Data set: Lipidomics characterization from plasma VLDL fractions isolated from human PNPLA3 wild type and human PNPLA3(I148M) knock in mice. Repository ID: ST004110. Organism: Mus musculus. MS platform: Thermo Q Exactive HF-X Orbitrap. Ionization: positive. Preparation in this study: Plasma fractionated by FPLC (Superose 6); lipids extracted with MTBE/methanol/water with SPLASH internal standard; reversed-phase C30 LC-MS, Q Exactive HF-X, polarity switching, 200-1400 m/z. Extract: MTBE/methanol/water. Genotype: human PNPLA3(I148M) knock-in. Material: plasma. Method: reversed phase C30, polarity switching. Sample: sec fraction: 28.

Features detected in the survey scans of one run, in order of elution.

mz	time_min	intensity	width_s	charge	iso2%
1050.135	23.81	2.2e5	69	-	-
240.145	23.81	1.8e5	57	-	-
990.866	23.81	1.7e5	54	-	-
323.183	23.83	2.1e5	101	-	-
266.173	23.84	3.3e5	136	-	-
212.176	23.84	1.8e5	51	-	-
310.235	23.86	6.7e5	135	-	-
770.690	23.86	3.5e5	134	-	-
1072.063	23.86	1.9e5	9	-	-
265.127	23.87	2.5e5	109	-	-
483.272	23.87	2.2e5	133	-	-
425.287	23.87	2.1e5	82	-	-
286.238	23.87	2.0e5	44	-	-
311.256	23.87	1.9e5	90	-	-
469.393	23.87	1.8e5	46	-	-
381.341	23.89	1.9e5	12	-	-
743.678	23.89	1.8e5	6	-	-
440.314	23.89	1.7e5	20	-	-
659.604	23.90	2.7e5	148	-	-
524.368	23.90	1.8e5	29	-	-
719.651	23.92	2.1e5	47	-	-
234.097	23.93	7.9e5	191	-	-
894.885	23.93	4.1e5	9	1	-
717.614	23.93	2.7e5	174	-	-
735.638	23.93	2.0e5	32	-	-
477.478	23.93	1.8e5	9	-	-
786.685	23.95	5.6e5	134	-	-
527.436	23.95	2.7e5	175	-	-
600.469	23.95	1.8e5	20	-	-
408.369	23.96	5.4e5	178	-	-
406.293	23.96	2.4e5	138	-	-
224.932	23.96	1.8e5	47	-	-
340.332	23.96	1.8e5	27	-	-
438.228	23.98	2.9e5	177	-	-
258.156	23.98	2.0e5	81	-	-
283.224	23.99	3.2e5	139	-	-
327.178	23.99	1.9e5	9	-	-
563.534	23.99	1.8e5	52	-	-
1042.026	24.00	3.9e5	190	-	-
261.066	24.00	2.0e5	92	-	-
360.324	24.00	1.8e5	22	-	-
301.126	24.00	1.8e5	46	-	-
496.385	24.00	1.8e5	16	-	-
213.098	24.02	3.4e5	157	-	-
263.082	24.02	2.2e5	83	-	-
212.149	24.03	3.0e5	177	-	-
452.358	24.03	1.8e5	28	-	-
309.131	24.05	2.3e5	152	-	-
240.145	24.06	1.9e5	46	-	-
217.120	24.09	1.8e5	17	-	-
830.710	24.09	1.7e5	28	-	-
546.286	24.11	4.6e5	149	-	-
573.901	24.11	2.1e5	13	-	-
719.650	24.12	2.3e5	33	-	-
313.117	24.14	2.8e5	177	-	-
343.246	24.14	2.0e5	37	-	-
686.440	24.14	1.8e5	16	-	-
1072.064	24.15	2.2e5	17	-	-
283.187	24.15	2.0e5	51	-	-
276.107	24.16	4.2e5	138	-	-
341.157	24.16	2.1e5	84	-	-
257.136	24.16	1.9e5	30	-	-
1077.161	24.16	1.9e5	22	-	-
255.106	24.18	1.0e6	139	-	-
285.131	24.19	9.5e5	143	-	-
985.884	24.19	7.7e5	250	-	-
373.183	24.19	2.3e5	47	-	-
341.193	24.19	2.1e5	14	-	-
743.678	24.19	1.8e5	36	-	-
517.257	24.22	5.4e5	136	-	-
299.110	24.22	4.7e5	141	-	-
278.269	24.22	2.1e5	30	-	-
725.688	24.22	2.0e5	123	-	-
432.238	24.22	1.9e5	98	-	-
269.065	24.24	4.5e5	151	-	-
814.716	24.24	2.9e5	124	-	-
214.217	24.25	1.8e5	13	-	-
360.324	24.27	1.9e5	17	-	-
638.628	24.28	1.8e5	32	-	-
709.614	24.31	5.5e5	134	-	-
1154.153	24.31	2.6e5	170	-	-
248.112	24.31	2.1e5	86	-	-
443.183	24.32	4.3e5	135	-	-
409.198	24.32	2.3e5	132	-	-
378.321	24.34	2.0e5	28	-	-
381.341	24.34	1.8e5	19	-	-
751.633	24.36	2.6e5	134	-	-
766.718	24.37	2.7e5	139	-	-
335.219	24.37	1.8e5	12	-	-
229.199	24.40	3.4e5	177	-	-
226.130	24.40	2.2e5	134	-	-
765.720	24.40	1.8e5	31	-	-
1071.061	24.41	3.8e5	175	-	-
1182.185	24.41	1.8e5	17	-	-
294.155	24.43	2.3e5	18	-	-
263.187	24.44	1.9e5	9	-	-
365.192	24.44	1.8e5	45	-	-
721.586	24.46	1.1e6	136	1	-
498.400	24.46	4.8e5	180	-	-
231.120	24.46	2.7e5	137	-	-
213.171	24.46	1.9e5	31	-	-
219.145	24.47	3.0e5	162	-	-
360.324	24.47	2.3e5	50	-	-
757.693	24.47	2.1e5	53	-	-
547.289	24.47	1.8e5	66	-	-
440.314	24.49	1.8e5	19	-	-
202.144	24.50	4.6e5	162	-	-
272.186	24.50	1.7e5	42	-	-
251.125	24.56	1.7e5	28	-	-
444.324	24.59	2.4e5	104	-	-
214.217	24.59	1.9e5	48	-	-
408.333	24.61	2.0e5	33	-	-
220.106	24.61	1.9e5	95	-	-
301.126	24.62	1.8e5	15	-	-
224.150	24.64	2.1e5	17	-	-
217.120	24.65	1.8e5	9	-	-
209.165	24.65	1.8e5	44	-	-
1155.156	24.66	2.4e5	146	-	-
1013.998	24.66	1.8e5	11	-	-
245.136	24.68	1.9e5	127	-	-
340.332	24.69	2.1e5	53	-	-
551.241	24.71	3.1e5	134	-	-
830.710	24.74	1.8e5	18	-	-
201.160	24.75	3.0e5	182	-	-
686.440	24.75	1.8e5	41	-	-
760.667	24.77	6.7e5	135	-	-
688.640	24.77	5.4e5	133	-	-
278.269	24.77	2.1e5	8	-	-
477.478	24.77	1.9e5	53	-	-
1006.862	24.78	1.0e6	135	-	-
993.070	24.78	3.8e5	148	-	-
341.157	24.78	2.3e5	55	-	-
452.358	24.78	2.0e5	39	-	-
204.160	24.80	2.1e5	156	-	-
248.124	24.80	2.0e5	39	-	-
989.863	24.81	2.9e5	133	-	-
261.066	24.81	2.1e5	9	-	-
1050.134	24.81	2.1e5	31	-	-
294.155	24.81	2.1e5	41	-	-
248.187	24.82	2.4e5	145	-	-
705.639	24.84	6.8e5	135	-	-
409.312	24.84	4.0e5	135	-	-
432.281	24.84	2.1e5	38	-	-
301.126	24.84	2.0e5	31	-	-
469.394	24.84	1.9e5	17	-	-
533.541	24.84	1.8e5	35	-	-
214.180	24.84	1.8e5	26	-	-
392.314	24.85	4.2e5	138	-	-
287.147	24.85	2.6e5	140	-	-
719.650	24.85	2.0e5	35	-	-
216.160	24.85	1.9e5	36	-	-
258.156	24.85	1.8e5	50	-	-
1099.093	24.87	3.5e5	176	-	-
518.260	24.87	2.2e5	124	-	-
769.693	24.87	2.0e5	40	-	-
257.136	24.87	1.8e5	60	-	-
384.347	24.90	1.8e5	24	-	-
509.475	24.90	1.8e5	25	-	-
432.238	24.91	2.2e5	46	-	-
311.256	24.91	2.1e5	42	-	-
204.124	24.91	1.9e5	85	-	-
273.131	24.91	1.8e5	10	-	-
253.141	24.93	5.5e5	160	-	-
413.266	24.93	4.5e5	137	-	-
210.085	24.93	2.2e5	112	-	-
407.335	24.93	2.0e5	21	-	-
669.629	24.93	2.0e5	13	-	-
1078.166	24.93	1.8e5	11	-	-
512.301	24.94	3.8e5	176	-	-
351.330	24.94	2.6e5	95	-	-
215.126	24.96	8.8e5	146	-	-
227.100	24.96	3.8e5	139	-	-
761.670	24.96	3.3e5	61	-	-
726.612	24.96	3.2e5	134	-	-
390.298	24.96	2.5e5	136	-	-
542.427	24.97	2.0e5	78	-	-
455.378	24.98	3.0e5	175	-	-
787.689	24.98	2.7e5	118	-	-
667.663	24.98	2.1e5	66	-	-
757.693	24.98	1.8e5	24	-	-
496.421	25.00	3.7e5	178	-	-
685.437	25.00	3.5e5	135	-	-
262.050	25.00	3.1e5	177	-	-
212.176	25.00	2.0e5	19	-	-
281.234	25.00	1.9e5	17	-	-
571.461	25.00	1.9e5	9	-	-
679.576	25.01	7.4e5	135	1	-
1022.104	25.01	2.6e5	172	-	-
744.674	25.01	2.3e5	56	-	-
255.218	25.01	1.9e5	39	-	-
765.720	25.01	1.8e5	20	-	-
343.245	25.01	1.7e5	9	-	-
376.319	25.03	5.3e5	137	-	-
739.573	25.03	4.9e5	134	1	-
830.711	25.03	2.1e5	28	-	-
286.238	25.04	2.3e5	51	-	-
261.196	25.04	2.2e5	74	-	-
573.901	25.04	1.9e5	4	-	-
875.757	25.04	1.9e5	18	-	-
272.155	25.06	3.2e5	147	-	-
